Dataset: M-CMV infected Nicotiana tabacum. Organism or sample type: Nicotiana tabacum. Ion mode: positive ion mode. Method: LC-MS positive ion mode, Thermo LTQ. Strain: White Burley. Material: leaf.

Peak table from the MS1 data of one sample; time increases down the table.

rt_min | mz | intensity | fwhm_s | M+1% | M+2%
0.02 | 296.9 | 2.5e4 | 2 | - | -
0.02 | 364.7 | 1.6e4 | 2 | - | -
0.02 | 264.1 | 1.1e4 | 2 | - | -
0.51 | 419.2 | 1.3e4 | 6 | - | -
0.51 | 366.9 | 1.1e4 | 3 | - | -
0.52 | 288.1 | 1.3e4 | 2 | - | -
0.52 | 476.0 | 1.2e4 | 4 | - | -
0.52 | 528.1 | 1.1e4 | 4 | - | -
0.53 | 235.8 | 6.1e4 | 5 | - | -
0.53 | 304.9 | 3.3e4 | 6 | - | -
0.53 | 231.1 | 2.1e4 | 4 | - | -
0.53 | 400.1 | 1.8e4 | 2 | - | -
0.53 | 273.2 | 1.6e4 | 4 | - | -
0.53 | 730.0 | 1.5e4 | 4 | - | -
0.53 | 501.0 | 1.4e4 | 6 | - | -
0.53 | 741.7 | 1.4e4 | 2 | - | -
0.53 | 303.0 | 1.4e4 | 5 | - | -
0.53 | 266.0 | 1.3e4 | 6 | - | -
0.53 | 499.0 | 1.3e4 | 6 | - | -
0.53 | 489.5 | 1.2e4 | 2 | - | -
0.53 | 874.0 | 1.2e4 | 4 | - | -
0.53 | 464.7 | 1.2e4 | 1 | - | -
0.53 | 482.1 | 1.1e4 | 3 | - | -
0.53 | 830.1 | 1.1e4 | 5 | - | -
0.54 | 156.2 | 5.1e4 | 2 | - | -
0.54 | 514.0 | 3.0e4 | 5 | - | -
0.54 | 364.6 | 2.9e4 | 4 | - | -
0.54 | 264.0 | 2.2e4 | 5 | - | -
0.54 | 418.5 | 2.2e4 | 6 | - | -
0.54 | 593.6 | 1.9e4 | 2 | - | -
0.54 | 349.7 | 1.9e4 | 3 | - | -
0.54 | 251.8 | 1.9e4 | 3 | - | -
0.54 | 643.0 | 1.7e4 | 2 | - | -
0.54 | 537.1 | 1.6e4 | 4 | - | -
0.54 | 430.9 | 1.6e4 | 3 | - | -
0.54 | 274.0 | 1.6e4 | 4 | - | -
0.54 | 523.7 | 1.5e4 | 5 | - | -
0.54 | 493.5 | 1.5e4 | 3 | - | -
0.54 | 748.2 | 1.4e4 | 2 | 58 | -
0.54 | 588.2 | 1.4e4 | 5 | - | -
0.54 | 700.6 | 1.4e4 | 2 | - | -
0.54 | 545.7 | 1.4e4 | 3 | - | -
0.54 | 609.1 | 1.3e4 | 5 | - | -
0.54 | 560.1 | 1.2e4 | 5 | - | -
0.54 | 728.4 | 1.2e4 | 4 | - | -
0.54 | 695.6 | 1.2e4 | 7 | - | -
0.54 | 499.9 | 1.2e4 | 4 | - | -
0.54 | 893.8 | 1.2e4 | 2 | - | -
0.54 | 689.5 | 1.2e4 | 4 | - | -
0.54 | 665.0 | 1.2e4 | 6 | - | -
0.54 | 838.1 | 1.1e4 | 3 | - | -
0.54 | 411.0 | 1.1e4 | 4 | - | -
0.54 | 484.7 | 1.1e4 | 2 | - | -
0.54 | 679.9 | 1.1e4 | 2 | - | -
0.54 | 781.2 | 1.1e4 | 4 | - | -
0.54 | 348.3 | 4.4e4 | 5 | - | -
0.54 | 402.8 | 4.3e4 | 3 | 30 | -
0.54 | 260.9 | 3.7e4 | 3 | - | -
0.54 | 192.9 | 3.6e4 | 4 | - | -
0.54 | 416.8 | 3.3e4 | 5 | - | -
0.54 | 401.8 | 3.1e4 | 5 | - | -
0.54 | 515.9 | 3.1e4 | 3 | - | -
0.54 | 644.3 | 2.3e4 | 3 | 64 | -
0.54 | 414.9 | 2.3e4 | 5 | - | -
0.54 | 495.9 | 2.2e4 | 2 | - | -
0.54 | 254.0 | 2.0e4 | 5 | - | -
0.54 | 417.8 | 1.9e4 | 7 | - | -
0.54 | 432.0 | 1.8e4 | 2 | - | -
0.54 | 752.4 | 1.8e4 | 4 | - | -
0.54 | 831.1 | 1.7e4 | 3 | - | -
0.54 | 424.4 | 1.6e4 | 2 | - | -
0.54 | 568.1 | 1.5e4 | 3 | - | -
0.54 | 901.6 | 1.5e4 | 3 | - | -
0.54 | 502.1 | 1.5e4 | 3 | - | -
0.54 | 602.0 | 1.5e4 | 5 | - | -
0.54 | 429.1 | 1.4e4 | 4 | - | -
0.54 | 554.8 | 1.4e4 | 5 | - | -
0.54 | 584.0 | 1.3e4 | 5 | - | -
0.54 | 496.7 | 1.3e4 | 3 | - | -
0.54 | 759.6 | 1.3e4 | 3 | - | -
0.54 | 468.8 | 1.2e4 | 3 | - | -
0.54 | 503.7 | 1.2e4 | 4 | - | -
0.54 | 332.3 | 1.1e4 | 5 | - | -
0.54 | 480.3 | 1.1e4 | 3 | - | -
0.55 | 134.0 | 3.5e4 | 4 | - | -
0.55 | 364.2 | 3.4e4 | 4 | - | -
0.55 | 416.0 | 3.0e4 | 3 | - | -
0.55 | 250.0 | 2.7e4 | 5 | - | -
0.55 | 629.2 | 2.5e4 | 3 | - | -
0.55 | 332.8 | 2.2e4 | 2 | 38 | -
0.55 | 459.1 | 2.2e4 | 3 | - | -
0.55 | 529.0 | 2.2e4 | 5 | - | -
0.55 | 175.1 | 2.1e4 | 6 | - | -
0.55 | 350.3 | 2.1e4 | 5 | - | -
0.55 | 445.2 | 2.1e4 | 5 | - | -
0.55 | 517.1 | 1.9e4 | 5 | - | -
0.55 | 854.2 | 1.8e4 | 2 | - | -
0.55 | 594.3 | 1.7e4 | 3 | - | -
0.55 | 392.7 | 1.7e4 | 3 | - | -
0.55 | 205.9 | 1.6e4 | 6 | - | -
0.55 | 768.1 | 1.6e4 | 3 | - | -
0.55 | 787.7 | 1.6e4 | 3 | - | -
0.55 | 754.7 | 1.5e4 | 3 | - | -
0.55 | 432.9 | 1.5e4 | 3 | - | -
0.55 | 430.4 | 1.5e4 | 5 | - | -
0.55 | 753.7 | 1.5e4 | 5 | - | -
0.55 | 502.9 | 1.4e4 | 4 | - | -
0.55 | 766.0 | 1.4e4 | 3 | - | -
0.55 | 487.0 | 1.2e4 | 5 | - | -
0.55 | 429.6 | 1.2e4 | 4 | - | -
0.55 | 550.0 | 1.2e4 | 3 | - | -
0.55 | 817.0 | 1.2e4 | 3 | - | -
0.56 | 400.6 | 5.6e4 | 3 | - | -
0.56 | 221.9 | 5.2e4 | 5 | - | -
0.56 | 177.0 | 4.2e4 | 5 | - | -
0.56 | 216.9 | 3.5e4 | 5 | - | -
0.56 | 347.0 | 3.2e4 | 5 | - | -
0.56 | 513.0 | 3.0e4 | 5 | - | -
0.56 | 363.6 | 2.9e4 | 3 | - | -
0.56 | 161.0 | 2.7e4 | 5 | - | -
0.56 | 262.2 | 2.6e4 | 4 | - | -
0.56 | 744.6 | 2.5e4 | 2 | - | -
0.56 | 170.2 | 2.5e4 | 4 | - | -
0.56 | 258.9 | 2.2e4 | 2 | - | -
0.56 | 616.7 | 2.2e4 | 4 | 37 | -
0.56 | 531.2 | 2.0e4 | 6 | - | -
0.56 | 530.1 | 1.9e4 | 5 | - | -
0.56 | 459.8 | 1.8e4 | 2 | - | -
0.56 | 551.7 | 1.7e4 | 3 | - | -
0.56 | 162.1 | 1.7e4 | 3 | - | -
0.56 | 444.2 | 1.6e4 | 5 | - | -
0.56 | 668.5 | 1.5e4 | 3 | - | -
0.56 | 730.8 | 1.5e4 | 5 | - | -
0.56 | 267.0 | 1.5e4 | 5 | - | -
0.56 | 498.1 | 1.5e4 | 4 | - | -
0.56 | 488.0 | 1.4e4 | 3 | - | -
0.56 | 738.3 | 1.4e4 | 3 | - | -
0.56 | 598.9 | 1.4e4 | 2 | 54 | -
0.56 | 362.5 | 1.4e4 | 4 | - | -
0.56 | 197.0 | 1.3e4 | 5 | - | -
0.56 | 769.2 | 1.3e4 | 4 | - | -
0.56 | 757.2 | 1.2e4 | 3 | - | -
0.56 | 716.2 | 1.1e4 | 3 | - | -
0.56 | 714.3 | 1.1e4 | 5 | - | -
0.56 | 288.7 | 1.1e4 | 4 | - | -
0.56 | 334.7 | 1.1e4 | 3 | - | -
0.56 | 262.9 | 5.2e4 | 4 | - | -
0.56 | 177.9 | 5.0e4 | 5 | - | -
0.56 | 194.1 | 4.1e4 | 5 | - | -
0.56 | 223.0 | 3.5e4 | 5 | 19 | -
0.56 | 160.0 | 3.3e4 | 5 | - | -
0.56 | 557.0 | 3.3e4 | 5 | 48 | -
0.56 | 515.0 | 3.1e4 | 3 | - | -
0.56 | 306.7 | 2.8e4 | 5 | - | -
0.56 | 559.0 | 2.5e4 | 2 | - | -
0.56 | 347.4 | 2.4e4 | 5 | - | -
0.56 | 305.7 | 2.2e4 | 3 | - | -
0.56 | 474.7 | 1.9e4 | 3 | - | -
0.56 | 319.0 | 1.9e4 | 4 | - | -
0.56 | 595.8 | 1.7e4 | 2 | - | -
0.56 | 565.4 | 1.6e4 | 2 | - | -
0.56 | 346.4 | 1.4e4 | 5 | - | -
0.56 | 192.1 | 1.3e4 | 5 | - | -
0.56 | 452.1 | 1.3e4 | 6 | - | -
0.56 | 289.1 | 1.3e4 | 5 | - | -
0.56 | 583.0 | 1.1e4 | 5 | - | -
0.56 | 478.4 | 1.1e4 | 3 | - | -
0.56 | 468.0 | 1.1e4 | 2 | - | -
0.56 | 776.3 | 1.1e4 | 5 | - | -
0.56 | 759.0 | 1.1e4 | 3 | - | -
0.57 | 248.1 | 5.2e4 | 4 | - | -
0.57 | 120.1 | 4.7e4 | 2 | - | -
0.57 | 250.8 | 4.4e4 | 5 | - | -
0.57 | 145.1 | 3.8e4 | 2 | - | -
0.57 | 276.9 | 2.3e4 | 4 | - | -
0.57 | 318.2 | 2.3e4 | 3 | - | -
0.57 | 203.1 | 2.2e4 | 6 | - | -
0.57 | 687.1 | 2.0e4 | 2 | - | -
0.57 | 482.5 | 1.8e4 | 4 | - | -
0.57 | 176.0 | 1.8e4 | 4 | - | -
0.57 | 400.1 | 1.8e4 | 2 | - | -
0.57 | 701.4 | 1.7e4 | 4 | - | -
0.57 | 789.8 | 1.6e4 | 4 | - | -
0.57 | 453.2 | 1.6e4 | 5 | - | -
0.57 | 833.0 | 1.4e4 | 5 | - | -
0.57 | 533.4 | 1.4e4 | 4 | - | -
0.57 | 631.1 | 1.4e4 | 3 | - | -
0.57 | 816.1 | 1.3e4 | 5 | - | -
0.57 | 708.8 | 1.3e4 | 3 | - | -
0.57 | 673.9 | 1.3e4 | 7 | - | -
0.57 | 788.1 | 1.2e4 | 3 | - | -
0.57 | 330.9 | 1.2e4 | 4 | - | -
0.57 | 336.2 | 1.1e4 | 3 | - | -
0.57 | 308.9 | 1.1e4 | 2 | - | -
0.57 | 184.9 | 5.8e4 | 2 | - | -
0.57 | 709.7 | 1.5e4 | 2 | - | -
0.57 | 300.1 | 1.3e4 | 3 | - | -
0.57 | 682.9 | 1.2e4 | 3 | - | -
0.57 | 540.4 | 1.2e4 | 5 | - | -
0.57 | 722.6 | 1.1e4 | 5 | - | -
